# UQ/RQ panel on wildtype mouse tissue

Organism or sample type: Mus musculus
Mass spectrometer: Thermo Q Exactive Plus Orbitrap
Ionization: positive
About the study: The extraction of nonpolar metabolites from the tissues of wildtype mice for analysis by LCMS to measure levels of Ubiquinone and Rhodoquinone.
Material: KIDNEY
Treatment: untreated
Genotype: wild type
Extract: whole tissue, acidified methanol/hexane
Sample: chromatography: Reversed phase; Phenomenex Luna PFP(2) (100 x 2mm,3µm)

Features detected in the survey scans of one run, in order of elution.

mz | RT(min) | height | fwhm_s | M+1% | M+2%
779.582 | 10.00 | 2.5e4 | 5 | - | -
844.438 | 10.00 | 2.5e4 | 1 | - | -
726.552 | 10.00 | 2.5e4 | 2 | - | -
886.444 | 10.00 | 1.9e4 | 3 | - | -
867.464 | 10.01 | 1.8e4 | 2 | - | -
964.528 | 10.01 | 4.0e4 | 4 | - | -
934.544 | 10.01 | 3.4e4 | 7 | 56 | -
860.540 | 10.01 | 3.0e4 | 3 | - | -
885.560 | 10.01 | 3.0e4 | 6 | 84 | -
907.499 | 10.02 | 3.3e4 | 3 | - | -
842.593 | 10.02 | 1.8e4 | 4 | - | -
796.581 | 10.02 | 2.9e4 | 1 | - | -
942.500 | 10.02 | 1.9e4 | 3 | - | -
861.536 | 10.02 | 1.8e4 | 5 | - | -
881.514 | 10.02 | 5.9e4 | 5 | - | -
840.577 | 10.02 | 5.0e4 | 7 | - | -
902.470 | 10.02 | 4.5e4 | 2 | - | -
757.556 | 10.02 | 3.9e4 | 6 | - | -
880.495 | 10.02 | 3.6e4 | 3 | - | -
906.502 | 10.02 | 2.8e4 | 2 | - | -
945.462 | 10.02 | 2.4e4 | 2 | 68 | -
896.542 | 10.03 | 6.1e4 | 3 | 55 | 27
912.583 | 10.03 | 4.9e4 | 18 | - | -
883.541 | 10.03 | 4.8e4 | 14 | - | -
744.495 | 10.03 | 4.1e4 | 1 | 44 | -
886.535 | 10.03 | 2.2e4 | 3 | - | -
867.458 | 10.03 | 1.9e4 | 4 | - | -
802.478 | 10.03 | 1.8e4 | 1 | - | -
876.448 | 10.03 | 5.6e4 | 1 | - | -
882.538 | 10.03 | 4.6e4 | 3 | - | -
771.500 | 10.03 | 4.5e4 | 3 | - | -
934.559 | 10.03 | 3.7e4 | 2 | - | -
815.699 | 10.03 | 3.7e4 | 1 | - | -
852.463 | 10.03 | 3.5e4 | 2 | - | -
892.456 | 10.03 | 2.8e4 | 1 | - | -
795.498 | 10.03 | 2.0e4 | 1 | - | -
944.463 | 10.03 | 4.6e4 | 2 | - | -
805.560 | 10.03 | 4.0e4 | 4 | - | -
841.584 | 10.03 | 2.7e4 | 5 | - | -
878.481 | 10.03 | 2.4e4 | 2 | - | -
